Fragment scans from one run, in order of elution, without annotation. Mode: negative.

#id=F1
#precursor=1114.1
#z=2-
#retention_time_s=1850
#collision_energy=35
idx  mz  Height
1  942.9  25
2  952.1  36
3  964.1  13
4  973.1  10
5  993.1  11
6  993.9  7
7  1015.1  69
8  1024.1  48
9  1033.2  27
10  1054.1  11
11  1083.0  10
12  1096.2  10
13  1941.8  100
14  1974.1  17

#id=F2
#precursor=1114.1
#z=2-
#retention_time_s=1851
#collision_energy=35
idx  mz  Height
1  943.4  49
2  952.4  67
3  964.4  22
4  973.4  27
5  988.5  12
6  993.3  22
7  994.3  13
8  1006.6  26
9  1015.4  84
10  1016.1  41
11  1024.0  33
12  1024.8  100
13  1033.4  51
14  1083.4  15

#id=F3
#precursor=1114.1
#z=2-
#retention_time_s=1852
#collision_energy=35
idx  mz  Height
1  943.3  45
2  952.3  77
3  963.8  22
4  973.8  14
5  993.4  19
6  994.4  15
7  1006.1  14
8  1015.3  100
9  1016.1  22
10  1024.4  92
11  1025.2  17
12  1033.3  63
13  1034.1  16
14  1951.1  32

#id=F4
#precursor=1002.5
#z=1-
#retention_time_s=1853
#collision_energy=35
idx  mz  Height
1  660.5  3
2  661.3  3
3  678.5  8
4  679.4  21
5  703.3  5
6  720.3  6
7  721.5  10
8  787.4  4
9  804.4  9
10  805.5  26
11  822.5  15
12  823.4  14
13  984.4  21
14  985.5  100

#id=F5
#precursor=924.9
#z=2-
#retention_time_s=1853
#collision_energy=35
idx  mz  Height
1  290.2  3
2  749.4  2
3  758.1  15
4  759.0  2
5  771.3  2
6  780.2  100
7  780.9  19
8  867.7  2
9  894.9  5
10  903.8  9
11  916.8  8
12  1560.6  13
13  1561.7  24
14  1562.8  4

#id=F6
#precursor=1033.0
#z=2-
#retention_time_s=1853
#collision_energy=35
idx  mz  Height
1  921.3  9
2  930.6  6
3  934.5  3
4  943.3  61
5  952.3  100
6  964.3  9
7  973.1  13
8  973.7  5
9  979.3  18
10  988.3  17
11  993.5  3
12  1011.2  4
13  1015.0  4
14  1015.7  3

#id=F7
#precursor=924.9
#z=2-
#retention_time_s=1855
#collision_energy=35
idx  mz  Height
1  290.2  3
2  742.6  2
3  757.4  18
4  770.4  3
5  779.4  100
6  872.0  2
7  881.0  2
8  885.7  1
9  894.1  7
10  903.0  8
11  915.9  4
12  1268.6  2
13  1559.6  35
14  1560.7  2

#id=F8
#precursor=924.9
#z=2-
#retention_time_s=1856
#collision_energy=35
idx  mz  Height
1  290.2  2
2  742.7  1
3  748.5  1
4  757.7  14
5  764.7  1
6  770.7  2
7  779.6  100
8  894.2  4
9  903.2  7
10  916.2  3
11  1268.6  2
12  1269.6  1
13  1559.6  21
14  1560.7  12

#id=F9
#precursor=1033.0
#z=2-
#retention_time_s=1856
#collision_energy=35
idx  mz  Height
1  921.2  8
2  930.6  4
3  943.2  61
4  944.2  2
5  952.3  100
6  964.3  10
7  970.0  3
8  973.0  7
9  973.6  8
10  979.4  19
11  988.0  7
12  988.6  9
13  1002.5  4
14  1015.3  8

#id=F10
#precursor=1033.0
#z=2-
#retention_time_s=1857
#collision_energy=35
idx  mz  Height
1  912.1  5
2  921.1  9
3  930.2  5
4  943.1  72
5  952.1  100
6  964.1  8
7  973.2  11
8  979.1  19
9  988.0  15
10  1011.3  5
11  1014.6  3
12  1015.2  11
13  1993.5  13
14  1997.2  6

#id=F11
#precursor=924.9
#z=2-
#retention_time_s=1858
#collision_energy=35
idx  mz  Height
1  290.2  4
2  757.4  14
3  770.6  3
4  779.4  100
5  780.1  3
6  792.5  2
7  885.5  2
8  894.0  5
9  902.9  7
10  1268.7  2
11  1559.6  33

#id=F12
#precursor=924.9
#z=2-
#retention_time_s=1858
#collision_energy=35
idx  mz  Height
1  290.1  2
2  757.6  16
3  764.5  1
4  770.8  4
5  779.6  100
6  894.2  3
7  902.9  4
8  903.6  3
9  916.0  1
10  916.6  1
11  1268.7  1
12  1269.6  1
13  1559.6  22
14  1560.7  13

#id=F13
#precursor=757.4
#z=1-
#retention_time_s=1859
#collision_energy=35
idx  mz  Height
1  486.3  3
2  548.3  6
3  566.3  42
4  584.4  5
5  611.4  11
6  694.4  6
7  697.5  5
8  711.4  3
9  712.5  27
10  713.5  10
11  715.5  3
12  722.4  6
13  739.4  100
14  740.4  10

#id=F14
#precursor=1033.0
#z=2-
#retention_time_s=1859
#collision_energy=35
idx  mz  Height
1  921.1  10
2  930.2  7
3  942.4  6
4  943.0  59
5  943.7  3
6  952.1  100
7  952.7  4
8  964.2  7
9  970.0  3
10  973.1  19
11  979.1  18
12  988.1  17
13  1010.9  3
14  1015.0  7

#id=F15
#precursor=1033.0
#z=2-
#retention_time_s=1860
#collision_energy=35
idx  mz  Height
1  912.3  3
2  921.3  9
3  930.2  6
4  943.0  34
5  943.6  17
6  952.3  100
7  964.2  6
8  964.8  3
9  973.0  7
10  973.7  5
11  979.0  11
12  979.6  7
13  988.4  19
14  1015.5  5

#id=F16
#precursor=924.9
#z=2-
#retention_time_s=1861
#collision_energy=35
idx  mz  Height
1  290.2  2
2  748.5  1
3  757.5  13
4  770.5  3
5  779.4  100
6  780.1  5
7  885.4  2
8  893.9  4
9  903.1  5
10  916.1  2
11  1268.6  2
12  1541.7  1
13  1559.5  30
14  1560.6  2

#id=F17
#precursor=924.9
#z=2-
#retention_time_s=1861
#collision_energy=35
idx  mz  Height
1  290.2  2
2  757.5  10
3  758.1  3
4  770.6  1
5  779.6  100
6  792.5  1
7  885.4  1
8  894.1  3
9  902.9  3
10  903.6  3
11  915.9  2
12  1268.6  1
13  1559.6  21
14  1560.7  10

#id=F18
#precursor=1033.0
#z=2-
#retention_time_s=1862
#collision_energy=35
idx  mz  Height
1  921.1  5
2  930.2  6
3  934.4  6
4  943.0  73
5  943.7  3
6  952.0  100
7  964.1  13
8  970.3  4
9  973.1  23
10  979.1  16
11  988.1  27
12  1002.2  3
13  1011.1  4
14  1015.1  7

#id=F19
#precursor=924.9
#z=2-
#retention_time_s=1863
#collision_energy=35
idx  mz  Height
1  290.2  3
2  757.4  5
3  758.0  9
4  771.2  2
5  779.7  100
6  780.5  18
7  792.8  2
8  894.3  3
9  902.9  3
10  903.6  6
11  916.3  3
12  1559.8  16
13  1560.7  18
14  1561.6  7

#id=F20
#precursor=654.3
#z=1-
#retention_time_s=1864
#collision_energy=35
idx  mz  Height
1  222.1  7
2  240.2  16
3  337.1  5
4  355.3  7
5  452.4  12
6  470.3  62
7  503.3  7
8  521.6  5
9  522.5  7
10  539.4  41
11  556.5  6
12  618.4  7
13  636.4  100
14  637.3  31

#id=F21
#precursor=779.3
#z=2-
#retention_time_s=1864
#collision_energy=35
idx  mz  Height
1  493.3  2
2  673.4  4
3  674.3  2
4  735.8  4
5  742.6  21
6  748.6  10
7  757.6  100
8  764.4  9
9  765.0  7
10  841.5  3
11  885.5  6
12  1268.5  2
13  1269.5  1

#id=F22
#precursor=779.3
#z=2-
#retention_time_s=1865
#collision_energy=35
idx  mz  Height
1  493.3  2
2  673.3  5
3  735.6  4
4  742.6  13
5  743.5  2
6  748.7  12
7  757.7  100
8  758.6  13
9  764.7  11
10  765.5  2
11  841.5  2
12  885.5  7
13  886.5  2
14  1268.5  2

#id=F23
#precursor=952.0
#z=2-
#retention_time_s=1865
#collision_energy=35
idx  mz  Height
1  650.6  7
2  890.0  3
3  892.6  17
4  893.6  4
5  894.7  6
6  899.0  7
7  908.4  4
8  912.1  15
9  921.2  100
10  930.2  26
11  931.3  3
12  933.9  15
13  934.6  14
14  993.5  16

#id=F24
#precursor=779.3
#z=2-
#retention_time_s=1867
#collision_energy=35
idx  mz  Height
1  493.2  2
2  673.2  7
3  735.7  3
4  742.6  22
5  748.7  16
6  757.4  100
7  758.1  47
8  764.6  15
9  770.5  2
10  841.5  5
11  885.5  8
12  886.6  3
13  1224.8  2
14  1268.6  2

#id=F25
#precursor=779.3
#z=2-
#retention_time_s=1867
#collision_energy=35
idx  mz  Height
1  493.3  5
2  673.2  6
3  736.1  4
4  742.7  36
5  748.7  23
6  749.5  5
7  757.5  100
8  758.2  83
9  764.6  26
10  765.5  4
11  841.5  5
12  885.5  12
13  886.4  4
14  1224.7  4

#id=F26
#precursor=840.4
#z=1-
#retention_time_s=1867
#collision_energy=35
idx  mz  Height
1  481.2  1
2  571.3  4
3  651.8  1
4  660.4  11
5  678.4  8
6  702.5  3
7  720.5  4
8  732.4  6
9  741.4  5
10  750.5  1
11  804.4  6
12  818.1  2
13  822.5  100

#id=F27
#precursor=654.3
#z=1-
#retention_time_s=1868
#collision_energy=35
idx  mz  Height
1  240.0  8
2  337.3  7
3  355.4  9
4  452.3  11
5  470.3  50
6  503.5  5
7  522.2  4
8  539.5  24
9  556.4  13
10  618.4  10
11  619.3  4
12  635.8  5
13  636.4  100
14  637.4  24

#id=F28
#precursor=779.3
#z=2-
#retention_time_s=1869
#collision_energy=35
idx  mz  Height
1  493.3  3
2  673.4  7
3  735.4  4
4  742.4  12
5  743.0  12
6  748.4  11
7  749.0  4
8  757.5  100
9  758.1  52
10  764.4  12
11  765.0  7
12  770.6  3
13  841.5  5
14  885.5  10

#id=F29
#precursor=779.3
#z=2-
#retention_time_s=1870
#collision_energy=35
idx  mz  Height
1  673.3  6
2  735.7  2
3  742.6  15
4  743.5  3
5  748.4  6
6  749.1  5
7  757.7  100
8  758.5  10
9  764.6  13
10  770.6  2
11  841.5  3
12  885.4  7
13  886.4  2
14  1224.6  2

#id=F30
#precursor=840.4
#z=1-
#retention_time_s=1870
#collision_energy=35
idx  mz  Height
1  409.3  3
2  481.4  2
3  571.2  2
4  660.4  12
5  678.4  9
6  702.4  4
7  720.2  5
8  732.3  5
9  741.5  5
10  742.2  2
11  750.5  3
12  804.3  4
13  821.8  8
14  822.5  100

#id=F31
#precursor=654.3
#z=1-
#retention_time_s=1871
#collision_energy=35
idx  mz  Height
1  222.2  7
2  240.1  17
3  337.3  6
4  355.3  10
5  452.3  11
6  470.3  72
7  503.4  7
8  521.3  4
9  522.4  8
10  539.4  27
11  556.4  32
12  618.1  4
13  636.3  100
14  637.4  21

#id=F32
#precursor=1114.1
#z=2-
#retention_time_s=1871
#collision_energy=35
idx  mz  Height
1  943.3  38
2  952.3  58
3  964.3  17
4  973.3  25
5  993.4  16
6  1006.0  18
7  1015.3  100
8  1024.3  94
9  1033.3  60
10  1060.3  12
11  1069.6  15
12  1083.2  17
13  1092.3  13
14  1096.4  25

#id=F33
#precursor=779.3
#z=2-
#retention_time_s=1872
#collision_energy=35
idx  mz  Height
1  493.3  4
2  673.3  7
3  735.7  5
4  742.8  24
5  743.7  4
6  748.6  20
7  757.5  98
8  758.1  100
9  759.1  7
10  764.6  26
11  765.6  5
12  770.6  5
13  885.5  11
14  886.5  6

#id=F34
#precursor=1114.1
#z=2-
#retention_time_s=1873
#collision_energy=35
idx  mz  Height
1  943.4  53
2  952.3  67
3  964.5  19
4  973.6  24
5  979.1  11
6  988.3  19
7  993.7  13
8  1006.0  11
9  1015.2  100
10  1015.8  29
11  1024.2  89
12  1033.2  65
13  1054.5  11
14  1083.3  22

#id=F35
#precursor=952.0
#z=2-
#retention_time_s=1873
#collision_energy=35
idx  mz  Height
1  650.5  5
2  890.3  7
3  892.5  10
4  893.5  5
5  894.7  6
6  899.3  10
7  912.2  19
8  921.4  100
9  930.3  26
10  934.2  27
11  935.0  3
12  943.1  3
13  993.5  17
14  994.5  7

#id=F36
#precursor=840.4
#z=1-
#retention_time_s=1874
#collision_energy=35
idx  mz  Height
1  481.3  2
2  571.3  4
3  660.4  14
4  678.3  20
5  680.5  2
6  690.7  2
7  702.3  3
8  720.5  7
9  732.4  8
10  741.4  2
11  750.4  9
12  804.5  8
13  822.4  100
14  823.1  2

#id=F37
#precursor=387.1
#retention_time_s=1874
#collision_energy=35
idx  mz  Height
1  128.1  1
2  145.1  1
3  161.0  2
4  241.2  3
5  256.2  5
6  341.1  100
7  343.3  1
8  369.3  9

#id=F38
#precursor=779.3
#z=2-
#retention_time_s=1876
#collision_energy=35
idx  mz  Height
1  673.3  4
2  742.7  15
3  743.4  2
4  748.3  8
5  749.1  7
6  757.7  100
7  758.6  20
8  764.7  12
9  765.6  2
10  770.5  4
11  841.5  3
12  885.5  7
13  886.6  3
14  1268.6  3

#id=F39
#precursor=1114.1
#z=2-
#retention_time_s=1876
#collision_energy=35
idx  mz  Height
1  943.0  23
2  943.6  18
3  952.1  51
4  952.7  18
5  963.9  17
6  973.6  18
7  984.3  15
8  993.3  27
9  1006.0  19
10  1015.3  100
11  1024.1  52
12  1024.7  37
13  1033.3  53
14  1096.3  19

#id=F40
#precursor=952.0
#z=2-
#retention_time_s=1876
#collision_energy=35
idx  mz  Height
1  650.5  6
2  872.6  5
3  892.6  15
4  893.6  5
5  908.1  9
6  912.1  9
7  912.8  10
8  921.4  100
9  922.2  7
10  930.3  34
11  931.6  6
12  934.4  30
13  993.5  16
14  994.5  8

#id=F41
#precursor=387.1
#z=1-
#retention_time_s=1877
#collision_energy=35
idx  mz  Height
1  241.3  2
2  256.2  3
3  341.2  100
4  343.2  1
5  369.3  8

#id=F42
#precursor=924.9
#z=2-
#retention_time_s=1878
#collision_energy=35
idx  mz  Height
1  742.7  4
2  757.7  20
3  758.5  3
4  764.8  5
5  770.6  3
6  779.7  100
7  780.5  10
8  885.5  3
9  894.3  8
10  903.2  6
11  916.2  14
12  1559.6  19
13  1560.8  13
14  1561.8  4

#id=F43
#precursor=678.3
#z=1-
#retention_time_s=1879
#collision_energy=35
idx  mz  Height
1  409.4  6
2  660.4  100

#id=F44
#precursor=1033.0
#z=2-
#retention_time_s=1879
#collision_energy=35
idx  mz  Height
1  921.2  3
2  930.1  3
3  943.3  33
4  952.4  54
5  957.7  1
6  964.3  6
7  973.4  10
8  979.1  6
9  979.7  3
10  988.0  5
11  988.7  3
12  1011.3  3
13  1015.4  4
14  1988.3  100

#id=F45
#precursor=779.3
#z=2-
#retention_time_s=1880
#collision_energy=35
idx  mz  Height
1  673.4  6
2  735.6  3
3  742.7  14
4  748.7  10
5  757.7  100
6  758.6  22
7  764.7  17
8  765.5  4
9  770.6  3
10  841.4  3
11  885.5  7
12  886.6  4
13  1268.6  6
14  1269.6  6

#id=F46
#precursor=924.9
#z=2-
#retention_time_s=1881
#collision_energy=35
idx  mz  Height
1  742.6  4
2  757.7  19
3  758.5  4
4  764.6  2
5  779.7  100
6  780.5  18
7  894.2  9
8  895.0  4
9  902.9  3
10  903.5  3
11  916.2  19
12  1559.6  15
13  1560.6  16
14  1561.7  4

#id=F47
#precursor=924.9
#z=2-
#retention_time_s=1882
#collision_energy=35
idx  mz  Height
1  757.9  14
2  758.6  8
3  765.0  4
4  771.0  2
5  780.1  100
6  781.0  8
7  894.7  8
8  903.4  4
9  904.2  4
10  916.5  8
11  917.2  6
12  1559.8  4
13  1560.7  15
14  1561.7  11

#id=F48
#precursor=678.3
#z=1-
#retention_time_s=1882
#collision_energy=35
idx  mz  Height
1  409.4  5
2  660.4  100

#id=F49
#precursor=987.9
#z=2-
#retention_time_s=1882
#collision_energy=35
idx  mz  Height
1  674.8  14
2  696.9  21
3  749.5  7
4  811.4  6
5  820.4  44
6  833.5  5
7  841.4  12
8  842.4  100
9  855.5  5
10  895.0  8
11  957.0  10
12  966.0  6
13  1394.5  9
14  1685.6  5

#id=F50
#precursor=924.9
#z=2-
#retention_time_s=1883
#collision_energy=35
idx  mz  Height
1  290.2  2
2  742.4  6
3  748.3  3
4  757.4  19
5  758.1  2
6  764.5  5
7  770.4  4
8  779.5  100
9  885.4  4
10  894.1  16
11  903.0  7
12  916.0  6
13  1559.6  30
14  1560.6  3

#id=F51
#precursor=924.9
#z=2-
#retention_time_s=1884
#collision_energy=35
idx  mz  Height
1  290.2  2
2  742.7  2
3  748.5  2
4  757.7  19
5  764.4  2
6  779.6  100
7  885.5  3
8  894.2  11
9  903.0  7
10  903.6  2
11  916.1  9
12  1268.7  2
13  1559.6  16
14  1560.7  11

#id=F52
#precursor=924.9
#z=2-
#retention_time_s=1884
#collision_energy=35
idx  mz  Height
1  743.0  4
2  757.8  18
3  758.6  16
4  764.9  3
5  771.0  3
6  779.9  100
7  780.6  61
8  894.8  14
9  903.6  8
10  916.6  21
11  1559.7  5
12  1560.7  22
13  1561.7  19
14  1562.7  4

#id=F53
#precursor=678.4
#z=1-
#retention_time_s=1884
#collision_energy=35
idx  mz  Height
1  409.4  4
2  660.4  100

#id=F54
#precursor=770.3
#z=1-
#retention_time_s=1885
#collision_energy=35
idx  mz  Height
1  334.3  1
2  529.5  2
3  541.4  3
4  559.4  6
5  571.5  2
6  698.4  5
7  710.3  3
8  722.5  3
9  723.4  10
10  728.4  19
11  740.4  100
12  752.4  12
13  753.4  20

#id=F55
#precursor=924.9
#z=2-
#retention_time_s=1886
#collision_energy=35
idx  mz  Height
1  290.1  2
2  742.5  3
3  757.5  23
4  764.5  5
5  770.4  4
6  779.5  100
7  885.5  4
8  894.0  13
9  903.1  6
10  906.9  3
11  916.0  7
12  1268.6  3
13  1559.6  29
14  1560.6  4

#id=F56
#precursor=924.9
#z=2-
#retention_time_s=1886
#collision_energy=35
idx  mz  Height
1  290.1  2
2  743.0  2
3  748.7  2
4  757.6  24
5  765.1  2
6  770.5  3
7  779.6  100
8  885.5  3
9  894.2  13
10  901.3  3
11  903.1  8
12  916.1  9
13  1559.6  21
14  1560.6  10

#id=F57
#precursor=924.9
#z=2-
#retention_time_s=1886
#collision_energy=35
idx  mz  Height
1  743.1  6
2  757.8  26
3  758.5  22
4  764.8  5
5  779.8  100
6  780.5  76
7  781.1  15
8  894.5  7
9  895.2  11
10  903.8  15
11  916.7  30
12  1560.7  27
13  1561.7  24
14  1562.7  7

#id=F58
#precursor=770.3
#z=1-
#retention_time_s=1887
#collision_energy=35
idx  mz  Height
1  529.4  4
2  541.5  2
3  559.3  5
4  571.3  2
5  698.5  6
6  710.5  3
7  722.4  4
8  723.4  7
9  728.4  18
10  740.5  100
11  752.4  14
12  753.4  18

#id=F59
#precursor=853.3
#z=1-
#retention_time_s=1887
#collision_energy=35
idx  mz  Height
1  446.3  3
2  508.2  3
3  637.3  11
4  667.3  10
5  681.4  2
6  693.4  7
7  711.4  97
8  737.4  39
9  752.4  2
10  755.4  100
11  773.4  3
12  791.5  5
13  809.4  7
14  835.5  5

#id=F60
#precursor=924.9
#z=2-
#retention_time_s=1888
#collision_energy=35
idx  mz  Height
1  742.5  5
2  748.4  3
3  757.5  26
4  764.4  4
5  770.4  3
6  779.5  100
7  885.3  4
8  894.0  16
9  902.9  8
10  907.0  3
11  916.0  7
12  1268.6  3
13  1559.6  28
14  1560.6  4

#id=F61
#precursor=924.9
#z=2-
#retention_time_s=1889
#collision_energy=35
idx  mz  Height
1  290.1  2
2  742.5  3
3  748.6  3
4  757.6  23
5  764.4  2
6  770.4  2
7  779.6  100
8  885.4  4
9  894.2  13
10  903.3  5
11  916.1  11
12  1268.5  2
13  1559.7  21
14  1560.6  12

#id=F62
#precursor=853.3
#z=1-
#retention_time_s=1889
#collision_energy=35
idx  mz  Height
1  446.1  3
2  508.3  4
3  637.3  11
4  667.4  6
5  693.5  5
6  711.4  100
7  737.4  42
8  752.4  1
9  755.4  99
10  773.5  2
11  791.4  4
12  808.7  2
13  809.4  7
14  835.3  4

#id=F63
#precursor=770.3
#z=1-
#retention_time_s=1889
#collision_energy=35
idx  mz  Height
1  529.3  3
2  541.2  3
3  559.3  6
4  571.4  2
5  589.4  1
6  680.5  2
7  698.4  5
8  710.3  2
9  722.4  3
10  723.3  4
11  728.4  19
12  740.4  100
13  752.4  14
14  753.4  14

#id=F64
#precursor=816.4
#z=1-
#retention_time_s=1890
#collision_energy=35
idx  mz  Height
1  636.5  18
2  653.7  38
3  654.5  100
4  670.4  17
5  695.4  16
6  696.3  16
7  699.4  23
8  701.3  21
9  707.0  17
10  717.0  44
11  725.2  48
12  726.3  75
13  734.3  22
14  797.9  24

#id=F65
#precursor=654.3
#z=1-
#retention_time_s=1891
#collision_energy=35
idx  mz  Height
1  222.1  4
2  240.2  8
3  337.2  6
4  355.4  8
5  452.3  9
6  453.2  4
7  470.3  46
8  503.3  5
9  522.3  4
10  539.4  34
11  618.3  5
12  624.4  4
13  636.4  100
14  637.3  20

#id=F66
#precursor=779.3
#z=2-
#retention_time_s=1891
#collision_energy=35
idx  mz  Height
1  290.2  8
2  673.3  11
3  742.6  22
4  748.7  12
5  757.4  100
6  758.1  39
7  764.6  43
8  841.4  8
9  885.5  17
10  886.5  7
11  1224.6  12
12  1225.6  6
13  1268.6  25
14  1269.5  10

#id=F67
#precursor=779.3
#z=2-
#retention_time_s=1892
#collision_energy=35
idx  mz  Height
1  290.2  6
2  673.3  9
3  735.4  4
4  742.7  10
5  748.7  12
6  757.6  100
7  758.5  12
8  764.7  28
9  841.5  6
10  885.5  13
11  1224.5  8
12  1225.6  5
13  1268.5  16
14  1269.5  9

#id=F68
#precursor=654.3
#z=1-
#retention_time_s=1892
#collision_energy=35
idx  mz  Height
1  226.5  5
2  240.2  8
3  336.9  4
4  453.4  10
5  470.3  26
6  471.3  27
7  522.3  8
8  539.3  14
9  540.5  25
10  619.9  5
11  624.5  8
12  636.3  46
13  637.5  100
14  638.4  6

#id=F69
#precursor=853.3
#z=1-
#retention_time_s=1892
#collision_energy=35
idx  mz  Height
1  354.3  5
2  446.3  3
3  637.2  9
4  654.5  4
5  667.5  6
6  707.3  3
7  711.4  100
8  737.5  50
9  752.3  6
10  755.4  100
11  804.2  6
12  809.6  10
13  831.2  5
14  835.3  9

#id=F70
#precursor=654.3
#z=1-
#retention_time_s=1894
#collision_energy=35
idx  mz  Height
1  222.2  5
2  240.1  10
3  337.3  7
4  355.3  9
5  452.3  9
6  470.3  53
7  503.3  5
8  522.3  4
9  539.4  37
10  606.3  3
11  618.4  4
12  624.5  4
13  636.4  100
14  637.3  23

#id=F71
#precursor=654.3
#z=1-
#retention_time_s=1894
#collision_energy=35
idx  mz  Height
1  240.2  12
2  337.1  8
3  355.2  12
4  452.3  13
5  453.3  6
6  470.3  61
7  471.3  21
8  503.4  5
9  522.3  5
10  539.4  32
11  540.4  23
12  636.4  100
13  637.4  86
14  638.3  16

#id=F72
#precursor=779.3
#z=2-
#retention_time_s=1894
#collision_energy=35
idx  mz  Height
1  290.2  5
2  673.3  8
3  735.6  3
4  742.6  16
5  748.3  5
6  757.6  100
7  764.4  15
8  765.1  8
9  841.5  6
10  885.4  9
11  886.6  3
12  1224.6  7
13  1268.7  14
14  1269.6  7

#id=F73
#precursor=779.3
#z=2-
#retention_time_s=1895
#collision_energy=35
idx  mz  Height
1  290.2  4
2  673.3  7
3  742.6  12
4  748.5  6
5  757.7  100
6  758.6  9
7  764.6  25
8  765.6  3
9  885.5  9
10  886.6  5
11  1224.7  5
12  1225.7  4
13  1268.6  13
14  1269.6  6

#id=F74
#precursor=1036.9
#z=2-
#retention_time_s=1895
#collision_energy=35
idx  mz  Height
1  949.5  38
2  950.6  20
3  981.4  88
4  982.7  35
5  983.5  93
6  984.5  39
7  1014.6  22
8  1015.5  100
9  1016.5  22
10  1058.4  61
11  1090.4  77
12  1091.4  27
13  1092.5  93
14  1093.5  36

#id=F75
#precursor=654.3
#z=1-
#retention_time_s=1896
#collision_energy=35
idx  mz  Height
1  222.1  4
2  240.1  10
3  337.2  7
4  355.3  8
5  452.3  9
6  470.3  44
7  503.4  5
8  521.3  3
9  522.4  3
10  539.4  33
11  618.4  4
12  624.3  4
13  636.4  100
14  637.3  19

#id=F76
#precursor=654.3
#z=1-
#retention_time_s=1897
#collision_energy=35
idx  mz  Height
1  240.1  10
2  337.2  7
3  355.4  8
4  452.3  9
5  453.3  5
6  470.3  53
7  471.4  14
8  522.3  6
9  539.4  31
10  540.5  13
11  619.4  4
12  636.4  100
13  637.4  62
14  638.4  9

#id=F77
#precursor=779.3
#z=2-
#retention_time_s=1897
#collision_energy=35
idx  mz  Height
1  290.1  5
2  673.3  7
3  742.4  16
4  743.0  6
5  748.4  7
6  757.6  100
7  764.6  21
8  841.5  4
9  885.5  15
10  886.6  5
11  1224.6  8
12  1225.5  5
13  1268.6  17
14  1269.6  7

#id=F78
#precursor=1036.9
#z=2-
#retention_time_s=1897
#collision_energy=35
idx  mz  Height
1  947.1  19
2  949.6  33
3  956.1  25
4  981.4  68
5  982.5  32
6  983.5  72
7  1015.5  100
8  1016.4  22
9  1058.5  57
10  1059.4  23
11  1090.3  49
12  1091.5  34
13  1092.5  63
14  1093.3  28

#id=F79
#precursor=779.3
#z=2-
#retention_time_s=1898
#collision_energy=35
idx  mz  Height
1  290.1  8
2  673.2  8
3  689.5  4
4  742.7  10
5  748.6  7
6  757.6  100
7  758.5  9
8  764.7  24
9  841.5  5
10  885.5  13
11  886.6  6
12  1224.6  8
13  1268.6  13
14  1269.6  9

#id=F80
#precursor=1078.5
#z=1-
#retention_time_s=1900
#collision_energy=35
idx  mz  Height
1  719.5  28
2  736.4  28
3  754.6  41
4  761.4  15
5  778.5  9
6  796.5  44
7  845.5  25
8  862.5  14
9  863.4  30
10  880.5  80
11  898.5  46
12  963.7  14
13  1043.5  36
14  1060.5  100

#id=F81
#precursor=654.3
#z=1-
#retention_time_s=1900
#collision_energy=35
idx  mz  Height
1  240.2  8
2  356.4  7
3  453.3  10
4  470.4  13
5  471.3  38
6  472.4  13
7  523.3  7
8  540.4  33
9  541.5  9
10  607.7  6
11  619.4  6
12  637.3  100
13  638.4  82
14  639.4  12

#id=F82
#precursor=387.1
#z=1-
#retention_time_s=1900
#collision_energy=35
idx  mz  Height
1  341.2  100
2  369.2  2

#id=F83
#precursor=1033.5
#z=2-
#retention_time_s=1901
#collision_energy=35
idx  mz  Height
1  626.8  2
2  892.7  2
3  921.2  5
4  934.6  5
5  943.3  72
6  944.2  5
7  952.3  100
8  957.4  3
9  964.3  11
10  973.5  19
11  979.5  27
12  988.3  12
13  1011.1  2
14  1015.6  14

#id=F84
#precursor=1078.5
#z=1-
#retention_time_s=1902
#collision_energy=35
idx  mz  Height
1  719.5  25
2  736.4  20
3  754.5  29
4  761.5  9
5  778.3  8
6  796.5  21
7  845.5  21
8  862.4  13
9  863.4  22
10  880.5  45
11  898.5  38
12  1043.5  27
13  1060.5  100
14  1061.4  8

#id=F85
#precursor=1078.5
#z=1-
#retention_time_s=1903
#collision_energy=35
idx  mz  Height
1  754.4  25
2  755.6  27
3  797.6  19
4  845.4  18
5  846.4  22
6  863.5  35
7  864.6  19
8  880.5  32
9  881.5  39
10  898.7  34
11  899.6  35
12  1044.5  26
13  1060.4  64
14  1061.5  100

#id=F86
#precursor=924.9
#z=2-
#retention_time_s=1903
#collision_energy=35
idx  mz  Height
1  290.2  3
2  757.4  7
3  758.0  7
4  770.7  2
5  779.7  100
6  780.5  12
7  894.2  2
8  903.0  5
9  903.8  2
10  915.9  2
11  1269.4  1
12  1559.6  20
13  1560.6  12
14  1561.7  4

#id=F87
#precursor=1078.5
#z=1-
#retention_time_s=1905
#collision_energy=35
idx  mz  Height
1  719.5  22
2  736.5  17
3  754.5  40
4  761.5  9
5  778.5  8
6  796.5  22
7  845.5  23
8  862.4  15
9  863.5  22
10  880.5  50
11  898.5  34
12  963.5  9
13  1043.5  19
14  1060.5  100

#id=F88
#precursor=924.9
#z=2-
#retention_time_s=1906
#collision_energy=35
idx  mz  Height
1  290.2  3
2  757.7  12
3  758.6  2
4  770.6  2
5  779.7  100
6  780.5  10
7  894.7  2
8  903.1  4
9  903.7  4
10  916.1  3
11  1268.5  2
12  1559.6  13
13  1560.6  16
14  1561.6  5

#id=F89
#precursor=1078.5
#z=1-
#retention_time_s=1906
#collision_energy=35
idx  mz  Height
1  719.4  21
2  736.5  19
3  754.5  47
4  796.5  28
5  845.4  21
6  846.6  16
7  863.5  18
8  880.4  59
9  881.6  35
10  898.4  36
11  899.5  23
12  1043.6  19
13  1060.5  100
14  1061.5  76

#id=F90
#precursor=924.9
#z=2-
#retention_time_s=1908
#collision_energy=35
idx  mz  Height
1  290.2  2
2  735.7  1
3  757.5  8
4  758.1  8
5  770.7  2
6  779.7  100
7  894.5  2
8  903.2  6
9  904.1  1
10  916.2  3
11  1268.5  2
12  1559.6  16
13  1560.7  11
14  1561.7  3

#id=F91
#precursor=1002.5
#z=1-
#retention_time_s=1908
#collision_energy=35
idx  mz  Height
1  409.3  4
2  493.3  3
3  535.3  4
4  660.4  13
5  678.4  25
6  702.4  8
7  720.4  17
8  733.4  3
9  786.4  6
10  804.5  37
11  822.4  27
12  954.5  2
13  966.4  3
14  984.4  100

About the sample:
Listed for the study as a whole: food metagenome, blank sample
Instrument: LTQ-FT (Thermo Fisher Scientific)
Sample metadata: organism: food metagenome; food: Lactic acid bacteria beverages
Data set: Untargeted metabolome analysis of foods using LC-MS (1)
